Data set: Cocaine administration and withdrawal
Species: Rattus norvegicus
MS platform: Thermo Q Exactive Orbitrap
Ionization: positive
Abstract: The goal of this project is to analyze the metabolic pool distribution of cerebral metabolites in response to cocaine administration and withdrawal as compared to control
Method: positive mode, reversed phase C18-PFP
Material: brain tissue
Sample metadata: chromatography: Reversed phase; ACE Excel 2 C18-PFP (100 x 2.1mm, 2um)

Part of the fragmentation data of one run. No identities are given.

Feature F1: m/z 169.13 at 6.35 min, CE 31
```text
m/z: 107.16 intensity: 8
m/z: 123.12 intensity: 17
m/z: 132.01 intensity: 5
m/z: 136.13 intensity: 5
m/z: 136.98 intensity: 90
m/z: 140.12 intensity: 5
m/z: 141.13 intensity: 28
m/z: 150.17 intensity: 19
m/z: 151.08 intensity: 100
m/z: 152.08 intensity: 5
```

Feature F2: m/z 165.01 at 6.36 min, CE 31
```text
m/z: 117.99 intensity: 12
m/z: 131.98 intensity: 54
m/z: 133.00 intensity: 100
m/z: 133.96 intensity: 29
```

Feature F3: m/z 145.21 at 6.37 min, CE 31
```text
m/z: 85.15 intensity: 20
m/z: 99.08 intensity: 24
m/z: 127.03 intensity: 100
```

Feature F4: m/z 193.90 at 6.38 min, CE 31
```text
m/z: 146.98 intensity: 40
m/z: 148.25 intensity: 13
m/z: 149.00 intensity: 99
m/z: 150.06 intensity: 10
m/z: 160.98 intensity: 19
m/z: 162.03 intensity: 100
m/z: 165.09 intensity: 23
m/z: 166.16 intensity: 9
m/z: 174.99 intensity: 26
m/z: 176.16 intensity: 11
```

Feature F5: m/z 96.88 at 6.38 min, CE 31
```text
m/z: 55.22 intensity: 30
m/z: 67.26 intensity: 16
m/z: 68.15 intensity: 28
m/z: 69.13 intensity: 80
m/z: 79.19 intensity: 100
m/z: 97.15 intensity: 7
```

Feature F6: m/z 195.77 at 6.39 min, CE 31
```text
m/z: 163.98 intensity: 100
```

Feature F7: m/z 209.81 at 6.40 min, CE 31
```text
m/z: 139.18 intensity: 6
m/z: 163.06 intensity: 9
m/z: 163.99 intensity: 7
m/z: 167.10 intensity: 7
m/z: 177.03 intensity: 8
m/z: 177.96 intensity: 100
m/z: 179.95 intensity: 5
m/z: 181.99 intensity: 4
m/z: 191.03 intensity: 6
m/z: 192.08 intensity: 6
```

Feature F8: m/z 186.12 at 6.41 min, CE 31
```text
m/z: 110.10 intensity: 81
m/z: 126.09 intensity: 17
m/z: 139.15 intensity: 19
m/z: 143.11 intensity: 24
m/z: 153.97 intensity: 44
m/z: 157.10 intensity: 22
m/z: 167.09 intensity: 100
m/z: 168.14 intensity: 46
m/z: 169.05 intensity: 64
m/z: 170.03 intensity: 29
```

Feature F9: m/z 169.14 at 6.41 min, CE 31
```text
m/z: 107.14 intensity: 8
m/z: 109.12 intensity: 4
m/z: 123.13 intensity: 17
m/z: 136.10 intensity: 4
m/z: 136.99 intensity: 63
m/z: 140.10 intensity: 4
m/z: 141.12 intensity: 30
m/z: 150.30 intensity: 21
m/z: 151.09 intensity: 100
m/z: 152.10 intensity: 4
```

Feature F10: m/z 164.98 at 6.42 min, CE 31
```text
m/z: 117.99 intensity: 7
m/z: 132.02 intensity: 33
m/z: 132.98 intensity: 100
m/z: 133.97 intensity: 18
```

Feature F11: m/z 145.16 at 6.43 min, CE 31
```text
m/z: 85.11 intensity: 14
m/z: 99.07 intensity: 27
m/z: 127.01 intensity: 100
```

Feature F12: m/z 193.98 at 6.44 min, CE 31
```text
m/z: 146.96 intensity: 28
m/z: 148.11 intensity: 6
m/z: 149.05 intensity: 66
m/z: 150.06 intensity: 7
m/z: 161.29 intensity: 9
m/z: 162.02 intensity: 100
m/z: 165.01 intensity: 11
m/z: 175.03 intensity: 12
m/z: 176.07 intensity: 7
m/z: 179.94 intensity: 5
```

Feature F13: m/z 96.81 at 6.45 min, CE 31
```text
m/z: 55.09 intensity: 12
m/z: 67.15 intensity: 10
m/z: 68.33 intensity: 10
m/z: 69.22 intensity: 66
m/z: 70.16 intensity: 3
m/z: 79.08 intensity: 100
```

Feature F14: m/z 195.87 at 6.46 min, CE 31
```text
m/z: 163.98 intensity: 100
```

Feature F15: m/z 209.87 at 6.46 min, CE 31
```text
m/z: 139.18 intensity: 4
m/z: 163.02 intensity: 7
m/z: 164.01 intensity: 7
m/z: 167.10 intensity: 4
m/z: 177.89 intensity: 100
m/z: 191.08 intensity: 3
```

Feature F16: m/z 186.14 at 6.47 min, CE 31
```text
m/z: 110.14 intensity: 69
m/z: 139.15 intensity: 20
m/z: 141.07 intensity: 13
m/z: 143.06 intensity: 19
m/z: 153.91 intensity: 18
m/z: 156.98 intensity: 30
m/z: 167.04 intensity: 100
m/z: 168.19 intensity: 39
m/z: 169.08 intensity: 45
m/z: 170.01 intensity: 33
```

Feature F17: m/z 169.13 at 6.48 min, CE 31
```text
m/z: 107.19 intensity: 7
m/z: 109.19 intensity: 4
m/z: 123.13 intensity: 15
m/z: 136.97 intensity: 46
m/z: 140.22 intensity: 4
m/z: 141.10 intensity: 29
m/z: 150.25 intensity: 14
m/z: 151.11 intensity: 100
m/z: 152.18 intensity: 4
```

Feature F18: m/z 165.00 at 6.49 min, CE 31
```text
m/z: 118.06 intensity: 4
m/z: 132.04 intensity: 20
m/z: 132.99 intensity: 100
m/z: 133.95 intensity: 11
```

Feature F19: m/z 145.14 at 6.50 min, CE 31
```text
m/z: 85.11 intensity: 13
m/z: 98.19 intensity: 3
m/z: 99.07 intensity: 27
m/z: 127.01 intensity: 100
```

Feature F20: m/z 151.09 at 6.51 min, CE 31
```text
m/z: 93.16 intensity: 10
m/z: 107.12 intensity: 100
m/z: 109.18 intensity: 19
m/z: 121.00 intensity: 3
m/z: 122.10 intensity: 10
m/z: 123.10 intensity: 43
m/z: 131.19 intensity: 6
m/z: 132.09 intensity: 22
m/z: 133.05 intensity: 40
```

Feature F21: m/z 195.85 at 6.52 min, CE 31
```text
m/z: 164.06 intensity: 100
```

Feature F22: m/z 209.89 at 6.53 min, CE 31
```text
m/z: 139.11 intensity: 3
m/z: 163.07 intensity: 5
m/z: 164.03 intensity: 6
m/z: 177.98 intensity: 100
```

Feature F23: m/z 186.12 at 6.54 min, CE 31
```text
m/z: 110.08 intensity: 67
m/z: 123.09 intensity: 14
m/z: 139.13 intensity: 17
m/z: 141.05 intensity: 14
m/z: 143.01 intensity: 22
m/z: 157.19 intensity: 22
m/z: 167.07 intensity: 100
m/z: 168.26 intensity: 47
m/z: 169.05 intensity: 74
m/z: 170.07 intensity: 59
```

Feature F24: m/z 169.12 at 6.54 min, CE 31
```text
m/z: 107.18 intensity: 8
m/z: 109.19 intensity: 3
m/z: 123.08 intensity: 17
m/z: 136.35 intensity: 3
m/z: 136.99 intensity: 37
m/z: 140.17 intensity: 4
m/z: 141.09 intensity: 25
m/z: 150.20 intensity: 17
m/z: 151.09 intensity: 100
m/z: 152.06 intensity: 4
```

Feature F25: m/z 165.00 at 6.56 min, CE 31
```text
m/z: 117.99 intensity: 7
m/z: 132.02 intensity: 31
m/z: 132.99 intensity: 100
m/z: 133.97 intensity: 18
```

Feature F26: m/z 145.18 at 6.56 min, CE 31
```text
m/z: 85.19 intensity: 11
m/z: 98.30 intensity: 3
m/z: 99.09 intensity: 28
m/z: 102.00 intensity: 4
m/z: 127.01 intensity: 100
```

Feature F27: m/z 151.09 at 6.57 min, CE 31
```text
m/z: 93.11 intensity: 10
m/z: 107.10 intensity: 100
m/z: 109.08 intensity: 22
m/z: 121.10 intensity: 4
m/z: 122.09 intensity: 11
m/z: 123.11 intensity: 38
m/z: 131.23 intensity: 3
m/z: 132.08 intensity: 24
m/z: 133.02 intensity: 73
```

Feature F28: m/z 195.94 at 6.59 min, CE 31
```text
m/z: 164.03 intensity: 100
```

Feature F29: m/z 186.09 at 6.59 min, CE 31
```text
m/z: 110.14 intensity: 64
m/z: 123.12 intensity: 19
m/z: 139.08 intensity: 18
m/z: 140.10 intensity: 14
m/z: 143.07 intensity: 19
m/z: 157.08 intensity: 23
m/z: 167.06 intensity: 100
m/z: 168.24 intensity: 41
m/z: 169.05 intensity: 96
m/z: 170.11 intensity: 68
```

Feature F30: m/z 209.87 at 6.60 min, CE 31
```text
m/z: 163.00 intensity: 5
m/z: 163.98 intensity: 7
m/z: 177.91 intensity: 100
```

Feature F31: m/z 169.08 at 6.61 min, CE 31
```text
m/z: 107.19 intensity: 7
m/z: 109.18 intensity: 4
m/z: 123.12 intensity: 14
m/z: 136.95 intensity: 27
m/z: 140.25 intensity: 4
m/z: 141.13 intensity: 24
m/z: 150.18 intensity: 14
m/z: 151.09 intensity: 100
```

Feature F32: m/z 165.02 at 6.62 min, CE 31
```text
m/z: 118.02 intensity: 5
m/z: 132.01 intensity: 20
m/z: 133.01 intensity: 100
m/z: 133.98 intensity: 12
```

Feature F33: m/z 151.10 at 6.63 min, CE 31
```text
m/z: 93.09 intensity: 9
m/z: 107.13 intensity: 100
m/z: 109.15 intensity: 21
m/z: 121.04 intensity: 3
m/z: 122.08 intensity: 8
m/z: 123.12 intensity: 34
m/z: 131.22 intensity: 5
m/z: 132.10 intensity: 22
m/z: 133.04 intensity: 63
```

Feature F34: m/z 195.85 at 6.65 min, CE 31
```text
m/z: 163.94 intensity: 100
```

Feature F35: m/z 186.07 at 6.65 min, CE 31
```text
m/z: 110.07 intensity: 62
m/z: 123.20 intensity: 21
m/z: 139.19 intensity: 15
m/z: 142.84 intensity: 28
m/z: 151.18 intensity: 12
m/z: 157.07 intensity: 20
m/z: 167.07 intensity: 91
m/z: 168.23 intensity: 56
m/z: 169.03 intensity: 100
m/z: 169.99 intensity: 95
```

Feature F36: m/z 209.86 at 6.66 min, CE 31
```text
m/z: 139.19 intensity: 4
m/z: 162.96 intensity: 7
m/z: 163.96 intensity: 7
m/z: 177.92 intensity: 100
```

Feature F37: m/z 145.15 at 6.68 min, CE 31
```text
m/z: 85.12 intensity: 14
m/z: 98.27 intensity: 3
m/z: 99.10 intensity: 27
m/z: 102.05 intensity: 3
m/z: 127.03 intensity: 100
```

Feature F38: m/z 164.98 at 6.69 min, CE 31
```text
m/z: 117.99 intensity: 11
m/z: 131.99 intensity: 47
m/z: 133.01 intensity: 100
m/z: 133.96 intensity: 29
m/z: 146.94 intensity: 5
```

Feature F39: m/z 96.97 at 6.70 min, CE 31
```text
m/z: 55.16 intensity: 8
m/z: 69.21 intensity: 13
m/z: 79.03 intensity: 100
m/z: 97.07 intensity: 6
```

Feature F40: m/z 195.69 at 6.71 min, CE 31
```text
m/z: 163.93 intensity: 100
```

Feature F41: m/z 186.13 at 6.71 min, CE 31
```text
m/z: 110.11 intensity: 44
m/z: 123.18 intensity: 23
m/z: 139.11 intensity: 14
m/z: 143.13 intensity: 15
m/z: 151.12 intensity: 12
m/z: 157.08 intensity: 16
m/z: 167.08 intensity: 75
m/z: 168.25 intensity: 38
m/z: 169.07 intensity: 100
m/z: 170.02 intensity: 75
```

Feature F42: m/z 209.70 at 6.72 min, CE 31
```text
m/z: 139.15 intensity: 6
m/z: 163.05 intensity: 13
m/z: 164.00 intensity: 6
m/z: 167.15 intensity: 5
m/z: 177.98 intensity: 100
m/z: 181.97 intensity: 3
m/z: 191.08 intensity: 4
m/z: 192.08 intensity: 3
```

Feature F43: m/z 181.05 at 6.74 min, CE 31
```text
m/z: 133.16 intensity: 52
m/z: 134.14 intensity: 91
m/z: 135.09 intensity: 28
m/z: 148.93 intensity: 100
m/z: 152.08 intensity: 9
m/z: 153.10 intensity: 5
m/z: 162.07 intensity: 8
m/z: 163.07 intensity: 22
```

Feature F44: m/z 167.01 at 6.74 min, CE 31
```text
m/z: 107.00 intensity: 8
m/z: 120.14 intensity: 63
m/z: 121.18 intensity: 38
m/z: 123.09 intensity: 14
m/z: 134.03 intensity: 16
m/z: 134.97 intensity: 100
m/z: 138.07 intensity: 12
m/z: 139.06 intensity: 19
m/z: 148.36 intensity: 14
m/z: 149.05 intensity: 56
```

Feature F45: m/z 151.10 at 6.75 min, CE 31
```text
m/z: 93.20 intensity: 9
m/z: 107.09 intensity: 100
m/z: 109.20 intensity: 21
m/z: 122.19 intensity: 6
m/z: 123.12 intensity: 29
m/z: 131.94 intensity: 46
m/z: 133.03 intensity: 67
```

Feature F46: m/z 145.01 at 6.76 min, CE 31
```text
m/z: 85.14 intensity: 14
m/z: 98.24 intensity: 5
m/z: 99.10 intensity: 30
m/z: 101.98 intensity: 5
m/z: 126.26 intensity: 8
m/z: 127.06 intensity: 100
```

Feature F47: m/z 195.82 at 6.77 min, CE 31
```text
m/z: 163.94 intensity: 100
m/z: 178.05 intensity: 3
```

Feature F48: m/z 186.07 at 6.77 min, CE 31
```text
m/z: 110.09 intensity: 42
m/z: 119.98 intensity: 14
m/z: 123.14 intensity: 17
m/z: 139.13 intensity: 16
m/z: 142.84 intensity: 22
m/z: 157.10 intensity: 17
m/z: 167.09 intensity: 80
m/z: 168.22 intensity: 35
m/z: 169.09 intensity: 90
m/z: 170.00 intensity: 100
```

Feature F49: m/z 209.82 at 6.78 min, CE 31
```text
m/z: 139.10 intensity: 3
m/z: 163.02 intensity: 8
m/z: 164.00 intensity: 6
m/z: 167.10 intensity: 4
m/z: 177.96 intensity: 100
```

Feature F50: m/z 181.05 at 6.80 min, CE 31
```text
m/z: 133.12 intensity: 59
m/z: 134.14 intensity: 100
m/z: 135.10 intensity: 30
m/z: 148.39 intensity: 3
m/z: 149.01 intensity: 46
m/z: 152.05 intensity: 9
m/z: 153.07 intensity: 5
m/z: 162.05 intensity: 10
m/z: 163.08 intensity: 22
```

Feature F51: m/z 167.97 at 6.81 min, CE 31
```text
m/z: 121.24 intensity: 23
m/z: 122.20 intensity: 10
m/z: 123.20 intensity: 10
m/z: 125.12 intensity: 10
m/z: 134.95 intensity: 29
m/z: 139.10 intensity: 19
m/z: 140.14 intensity: 17
m/z: 149.13 intensity: 43
m/z: 150.02 intensity: 100
m/z: 151.16 intensity: 12
```

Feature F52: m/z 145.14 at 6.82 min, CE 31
```text
m/z: 85.12 intensity: 14
m/z: 98.29 intensity: 4
m/z: 99.09 intensity: 28
m/z: 101.97 intensity: 4
m/z: 126.18 intensity: 4
m/z: 127.02 intensity: 100
```

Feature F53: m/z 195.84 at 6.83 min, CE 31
```text
m/z: 163.97 intensity: 100
m/z: 167.10 intensity: 3
m/z: 177.03 intensity: 4
m/z: 177.99 intensity: 5
```

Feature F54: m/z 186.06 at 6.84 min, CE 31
```text
m/z: 110.11 intensity: 36
m/z: 120.04 intensity: 14
m/z: 123.15 intensity: 19
m/z: 139.10 intensity: 15
m/z: 142.84 intensity: 22
m/z: 157.16 intensity: 13
m/z: 167.07 intensity: 71
m/z: 168.29 intensity: 33
m/z: 169.02 intensity: 72
m/z: 170.06 intensity: 100
```

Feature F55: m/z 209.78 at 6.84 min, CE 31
```text
m/z: 139.14 intensity: 6
m/z: 163.03 intensity: 11
m/z: 164.00 intensity: 6
m/z: 167.09 intensity: 5
m/z: 177.89 intensity: 100
m/z: 191.06 intensity: 4
m/z: 192.03 intensity: 4
```

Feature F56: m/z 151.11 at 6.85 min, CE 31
```text
m/z: 93.12 intensity: 9
m/z: 107.10 intensity: 100
m/z: 109.09 intensity: 22
m/z: 122.09 intensity: 4
m/z: 123.15 intensity: 28
m/z: 131.36 intensity: 5
m/z: 132.02 intensity: 54
m/z: 133.00 intensity: 66
```

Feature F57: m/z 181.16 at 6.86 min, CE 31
```text
m/z: 133.16 intensity: 56
m/z: 134.14 intensity: 100
m/z: 135.09 intensity: 33
m/z: 149.01 intensity: 35
m/z: 152.09 intensity: 9
m/z: 153.03 intensity: 5
m/z: 161.12 intensity: 3
m/z: 162.08 intensity: 9
m/z: 163.06 intensity: 19
m/z: 164.01 intensity: 4
```

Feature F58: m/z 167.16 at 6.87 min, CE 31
```text
m/z: 107.18 intensity: 15
m/z: 120.09 intensity: 78
m/z: 121.18 intensity: 62
m/z: 123.06 intensity: 21
m/z: 125.19 intensity: 12
m/z: 134.92 intensity: 50
m/z: 138.09 intensity: 17
m/z: 139.10 intensity: 34
m/z: 148.96 intensity: 100
m/z: 150.07 intensity: 21
```

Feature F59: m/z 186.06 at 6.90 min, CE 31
```text
m/z: 110.19 intensity: 31
m/z: 120.00 intensity: 12
m/z: 123.18 intensity: 17
m/z: 139.10 intensity: 11
m/z: 143.01 intensity: 17
m/z: 157.09 intensity: 12
m/z: 167.08 intensity: 61
m/z: 168.20 intensity: 29
m/z: 169.06 intensity: 70
m/z: 170.06 intensity: 100
```

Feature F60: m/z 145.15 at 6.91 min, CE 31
```text
m/z: 85.07 intensity: 17
m/z: 98.19 intensity: 4
m/z: 99.10 intensity: 30
m/z: 102.05 intensity: 7
m/z: 127.01 intensity: 100
```

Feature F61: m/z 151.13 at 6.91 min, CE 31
```text
m/z: 93.14 intensity: 8
m/z: 104.25 intensity: 3
m/z: 107.10 intensity: 100
m/z: 109.13 intensity: 21
m/z: 122.10 intensity: 6
m/z: 123.11 intensity: 33
m/z: 131.96 intensity: 67
m/z: 133.03 intensity: 60
```

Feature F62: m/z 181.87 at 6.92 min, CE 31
```text
m/z: 133.19 intensity: 54
m/z: 134.12 intensity: 100
m/z: 135.13 intensity: 42
m/z: 136.18 intensity: 6
m/z: 148.99 intensity: 11
m/z: 153.06 intensity: 4
m/z: 154.15 intensity: 6
m/z: 162.00 intensity: 4
m/z: 163.08 intensity: 11
m/z: 163.99 intensity: 25
```

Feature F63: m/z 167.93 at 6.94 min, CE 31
```text
m/z: 121.10 intensity: 24
m/z: 122.08 intensity: 8
m/z: 123.08 intensity: 10
m/z: 125.10 intensity: 8
m/z: 135.07 intensity: 6
m/z: 139.13 intensity: 16
m/z: 140.18 intensity: 14
m/z: 149.00 intensity: 32
m/z: 150.00 intensity: 100
m/z: 151.13 intensity: 11
```

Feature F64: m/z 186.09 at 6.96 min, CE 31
```text
m/z: 104.12 intensity: 11
m/z: 110.07 intensity: 28
m/z: 120.00 intensity: 14
m/z: 123.12 intensity: 16
m/z: 143.03 intensity: 16
m/z: 157.05 intensity: 12
m/z: 167.09 intensity: 53
m/z: 168.23 intensity: 29
m/z: 169.06 intensity: 73
m/z: 170.04 intensity: 100
```

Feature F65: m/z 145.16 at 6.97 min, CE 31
```text
m/z: 85.08 intensity: 17
m/z: 98.29 intensity: 4
m/z: 99.11 intensity: 27
m/z: 101.99 intensity: 8
m/z: 127.02 intensity: 100
```

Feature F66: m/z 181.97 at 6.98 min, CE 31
```text
m/z: 133.10 intensity: 46
m/z: 134.13 intensity: 100
m/z: 135.12 intensity: 44
m/z: 136.09 intensity: 5
m/z: 148.95 intensity: 3
m/z: 153.06 intensity: 3
m/z: 154.10 intensity: 5
m/z: 163.17 intensity: 13
m/z: 163.99 intensity: 33
```

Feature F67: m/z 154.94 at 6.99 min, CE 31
```text
m/z: 93.08 intensity: 19
m/z: 95.15 intensity: 13
m/z: 109.19 intensity: 36
m/z: 110.13 intensity: 11
m/z: 122.10 intensity: 22
m/z: 123.09 intensity: 11
m/z: 126.08 intensity: 7
m/z: 127.15 intensity: 10
m/z: 136.00 intensity: 44
m/z: 137.07 intensity: 100
```

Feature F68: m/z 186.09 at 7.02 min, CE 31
```text
m/z: 110.18 intensity: 31
m/z: 120.08 intensity: 13
m/z: 123.17 intensity: 21
m/z: 139.13 intensity: 11
m/z: 143.14 intensity: 13
m/z: 151.07 intensity: 11
m/z: 167.09 intensity: 50
m/z: 168.24 intensity: 28
m/z: 169.08 intensity: 81
m/z: 170.00 intensity: 100
```

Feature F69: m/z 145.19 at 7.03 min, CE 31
```text
m/z: 85.11 intensity: 16
m/z: 99.10 intensity: 28
m/z: 101.98 intensity: 8
m/z: 127.01 intensity: 100
```

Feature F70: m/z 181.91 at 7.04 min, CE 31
```text
m/z: 133.11 intensity: 48
m/z: 134.15 intensity: 100
m/z: 135.13 intensity: 39
m/z: 136.10 intensity: 5
m/z: 154.19 intensity: 6
m/z: 162.09 intensity: 5
m/z: 163.21 intensity: 17
m/z: 163.98 intensity: 43
```

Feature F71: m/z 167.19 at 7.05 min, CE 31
```text
m/z: 107.12 intensity: 16
m/z: 120.05 intensity: 92
m/z: 121.18 intensity: 76
m/z: 123.13 intensity: 23
m/z: 125.14 intensity: 14
m/z: 138.10 intensity: 11
m/z: 139.11 intensity: 54
m/z: 148.25 intensity: 18
m/z: 149.04 intensity: 100
m/z: 150.09 intensity: 33
```

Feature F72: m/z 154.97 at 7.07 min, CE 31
```text
m/z: 93.13 intensity: 23
m/z: 95.18 intensity: 13
m/z: 109.12 intensity: 38
m/z: 110.08 intensity: 11
m/z: 122.05 intensity: 22
m/z: 123.05 intensity: 10
m/z: 126.08 intensity: 10
m/z: 127.16 intensity: 13
m/z: 135.98 intensity: 46
m/z: 137.05 intensity: 100
```

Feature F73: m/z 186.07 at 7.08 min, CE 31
```text
m/z: 110.09 intensity: 25
m/z: 120.10 intensity: 13
m/z: 123.24 intensity: 16
m/z: 142.95 intensity: 19
m/z: 151.19 intensity: 10
m/z: 157.11 intensity: 10
m/z: 167.11 intensity: 51
m/z: 168.26 intensity: 26
m/z: 169.08 intensity: 68
m/z: 170.10 intensity: 100
```

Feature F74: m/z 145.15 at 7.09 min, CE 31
```text
m/z: 85.13 intensity: 17
m/z: 98.21 intensity: 4
m/z: 99.13 intensity: 26
m/z: 102.01 intensity: 10
m/z: 127.01 intensity: 100
```

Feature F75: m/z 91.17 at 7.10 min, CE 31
```text
m/z: 73.08 intensity: 100
```

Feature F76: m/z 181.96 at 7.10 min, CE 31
```text
m/z: 133.17 intensity: 50
m/z: 134.13 intensity: 100
m/z: 135.11 intensity: 42
m/z: 136.08 intensity: 7
m/z: 154.07 intensity: 6
m/z: 162.13 intensity: 5
m/z: 163.30 intensity: 21
m/z: 163.97 intensity: 58
```

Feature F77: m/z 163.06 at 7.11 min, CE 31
```text
m/z: 89.14 intensity: 26
m/z: 101.11 intensity: 7
m/z: 107.09 intensity: 100
m/z: 117.07 intensity: 15
m/z: 119.09 intensity: 18
m/z: 132.00 intensity: 11
m/z: 135.09 intensity: 7
m/z: 144.09 intensity: 15
m/z: 145.09 intensity: 27
m/z: 145.98 intensity: 21
```

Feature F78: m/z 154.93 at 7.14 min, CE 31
```text
m/z: 93.15 intensity: 20
m/z: 95.24 intensity: 15
m/z: 109.16 intensity: 40
m/z: 110.09 intensity: 12
m/z: 113.14 intensity: 8
m/z: 122.11 intensity: 24
m/z: 126.04 intensity: 10
m/z: 127.09 intensity: 12
m/z: 135.94 intensity: 100
m/z: 137.05 intensity: 97
```

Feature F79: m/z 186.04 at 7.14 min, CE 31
```text
m/z: 104.08 intensity: 11
m/z: 110.10 intensity: 24
m/z: 120.04 intensity: 14
m/z: 123.16 intensity: 13
m/z: 139.09 intensity: 10
m/z: 142.96 intensity: 20
m/z: 167.07 intensity: 46
m/z: 168.30 intensity: 28
m/z: 169.13 intensity: 60
m/z: 169.99 intensity: 100
```

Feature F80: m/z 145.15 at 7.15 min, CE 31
```text
m/z: 85.14 intensity: 20
m/z: 98.32 intensity: 4
m/z: 99.08 intensity: 28
m/z: 101.96 intensity: 11
m/z: 127.00 intensity: 100
```

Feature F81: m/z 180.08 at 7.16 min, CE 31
```text
m/z: 132.11 intensity: 9
m/z: 133.14 intensity: 81
m/z: 134.11 intensity: 88
m/z: 135.14 intensity: 19
m/z: 146.95 intensity: 6
m/z: 151.01 intensity: 58
m/z: 152.17 intensity: 31
m/z: 161.16 intensity: 34
m/z: 162.01 intensity: 90
m/z: 163.08 intensity: 100
```

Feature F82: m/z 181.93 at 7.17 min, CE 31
```text
m/z: 133.16 intensity: 52
m/z: 134.16 intensity: 100
m/z: 135.14 intensity: 40
m/z: 136.20 intensity: 6
m/z: 153.12 intensity: 4
m/z: 154.14 intensity: 6
m/z: 162.02 intensity: 3
m/z: 163.25 intensity: 17
m/z: 163.98 intensity: 47
```

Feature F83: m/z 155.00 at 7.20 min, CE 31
```text
m/z: 93.16 intensity: 22
m/z: 95.14 intensity: 14
m/z: 109.13 intensity: 34
m/z: 110.11 intensity: 9
m/z: 113.13 intensity: 8
m/z: 122.09 intensity: 19
m/z: 126.11 intensity: 10
m/z: 127.13 intensity: 10
m/z: 135.98 intensity: 43
m/z: 137.02 intensity: 100
```

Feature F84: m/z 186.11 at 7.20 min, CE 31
```text
m/z: 104.14 intensity: 11
m/z: 110.07 intensity: 28
m/z: 120.01 intensity: 13
m/z: 123.13 intensity: 18
m/z: 142.87 intensity: 20
m/z: 151.18 intensity: 10
m/z: 167.05 intensity: 46
m/z: 168.24 intensity: 32
m/z: 169.03 intensity: 76
m/z: 169.97 intensity: 100
```

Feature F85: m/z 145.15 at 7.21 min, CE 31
```text
m/z: 85.11 intensity: 20
m/z: 98.23 intensity: 4
m/z: 99.11 intensity: 27
m/z: 102.00 intensity: 11
m/z: 127.06 intensity: 100
```

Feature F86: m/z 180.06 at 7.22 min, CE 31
```text
m/z: 105.12 intensity: 8
m/z: 132.34 intensity: 12
m/z: 133.11 intensity: 76
m/z: 134.11 intensity: 74
m/z: 135.11 intensity: 19
m/z: 150.99 intensity: 52
m/z: 152.16 intensity: 30
m/z: 161.18 intensity: 31
m/z: 162.03 intensity: 75
m/z: 163.12 intensity: 100
```

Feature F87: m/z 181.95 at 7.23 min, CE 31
```text
m/z: 133.10 intensity: 49
m/z: 134.12 intensity: 100
m/z: 135.11 intensity: 44
m/z: 136.10 intensity: 6
m/z: 153.10 intensity: 3
m/z: 154.11 intensity: 5
m/z: 162.03 intensity: 4
m/z: 163.33 intensity: 20
m/z: 163.97 intensity: 53
```

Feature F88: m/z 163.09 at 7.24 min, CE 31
```text
m/z: 89.16 intensity: 31
m/z: 100.95 intensity: 7
m/z: 107.06 intensity: 100
m/z: 117.11 intensity: 17
m/z: 118.99 intensity: 15
m/z: 132.00 intensity: 9
m/z: 135.07 intensity: 7
m/z: 144.01 intensity: 12
m/z: 145.11 intensity: 30
m/z: 145.95 intensity: 34
```

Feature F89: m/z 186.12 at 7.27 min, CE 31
```text
m/z: 104.06 intensity: 9
m/z: 110.12 intensity: 23
m/z: 120.02 intensity: 11
m/z: 123.20 intensity: 14
m/z: 142.91 intensity: 18
m/z: 157.04 intensity: 10
m/z: 167.13 intensity: 38
m/z: 168.24 intensity: 21
m/z: 169.06 intensity: 65
m/z: 170.02 intensity: 100
```

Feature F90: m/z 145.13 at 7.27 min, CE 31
```text
m/z: 85.12 intensity: 24
m/z: 98.25 intensity: 4
m/z: 99.09 intensity: 28
m/z: 102.05 intensity: 9
m/z: 126.25 intensity: 7
m/z: 127.06 intensity: 100
```

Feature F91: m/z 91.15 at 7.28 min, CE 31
```text
m/z: 73.01 intensity: 100
```

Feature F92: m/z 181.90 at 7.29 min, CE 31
```text
m/z: 133.11 intensity: 45
m/z: 134.14 intensity: 100
m/z: 135.11 intensity: 41
m/z: 136.13 intensity: 6
m/z: 153.11 intensity: 3
m/z: 154.10 intensity: 6
m/z: 162.01 intensity: 4
m/z: 163.22 intensity: 19
m/z: 163.98 intensity: 45
```

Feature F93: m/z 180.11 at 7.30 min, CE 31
```text
m/z: 132.17 intensity: 8
m/z: 133.09 intensity: 78
m/z: 134.13 intensity: 93
m/z: 135.14 intensity: 29
m/z: 137.11 intensity: 5
m/z: 150.91 intensity: 42
m/z: 152.10 intensity: 23
m/z: 161.09 intensity: 22
m/z: 161.98 intensity: 88
m/z: 163.13 intensity: 100
```

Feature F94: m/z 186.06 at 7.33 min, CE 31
```text
m/z: 104.09 intensity: 10
m/z: 110.11 intensity: 24
m/z: 120.09 intensity: 12
m/z: 123.16 intensity: 14
m/z: 139.11 intensity: 12
m/z: 142.99 intensity: 18
m/z: 167.08 intensity: 49
m/z: 168.22 intensity: 24
m/z: 169.04 intensity: 68
m/z: 169.99 intensity: 100
```

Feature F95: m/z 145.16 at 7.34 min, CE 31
```text
m/z: 85.12 intensity: 26
m/z: 98.28 intensity: 4
m/z: 99.11 intensity: 27
m/z: 101.97 intensity: 10
m/z: 103.18 intensity: 3
m/z: 126.18 intensity: 4
m/z: 127.05 intensity: 100
```

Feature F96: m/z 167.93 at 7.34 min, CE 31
```text
m/z: 107.20 intensity: 15
m/z: 121.11 intensity: 44
m/z: 122.18 intensity: 14
m/z: 123.11 intensity: 17
m/z: 125.17 intensity: 14
m/z: 139.13 intensity: 31
m/z: 140.09 intensity: 21
m/z: 149.07 intensity: 69
m/z: 150.06 intensity: 100
m/z: 151.18 intensity: 22
```

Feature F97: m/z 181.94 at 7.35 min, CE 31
```text
m/z: 133.15 intensity: 53
m/z: 134.16 intensity: 100
m/z: 135.13 intensity: 41
m/z: 136.11 intensity: 6
m/z: 154.17 intensity: 7
m/z: 163.22 intensity: 15
m/z: 163.98 intensity: 38
m/z: 165.11 intensity: 3
```

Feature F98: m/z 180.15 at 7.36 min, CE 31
```text
m/z: 132.10 intensity: 5
m/z: 133.15 intensity: 68
m/z: 134.12 intensity: 82
m/z: 135.12 intensity: 24
m/z: 137.11 intensity: 4
m/z: 151.00 intensity: 31
m/z: 152.08 intensity: 23
m/z: 161.16 intensity: 17
m/z: 162.05 intensity: 59
m/z: 163.05 intensity: 100
```

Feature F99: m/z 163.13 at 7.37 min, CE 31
```text
m/z: 89.07 intensity: 30
m/z: 107.05 intensity: 100
m/z: 117.07 intensity: 18
m/z: 119.07 intensity: 17
m/z: 131.95 intensity: 21
m/z: 133.99 intensity: 15
m/z: 135.00 intensity: 8
m/z: 144.17 intensity: 7
m/z: 145.07 intensity: 31
m/z: 145.94 intensity: 56
```

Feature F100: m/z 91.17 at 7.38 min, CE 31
```text
m/z: 73.14 intensity: 100
```
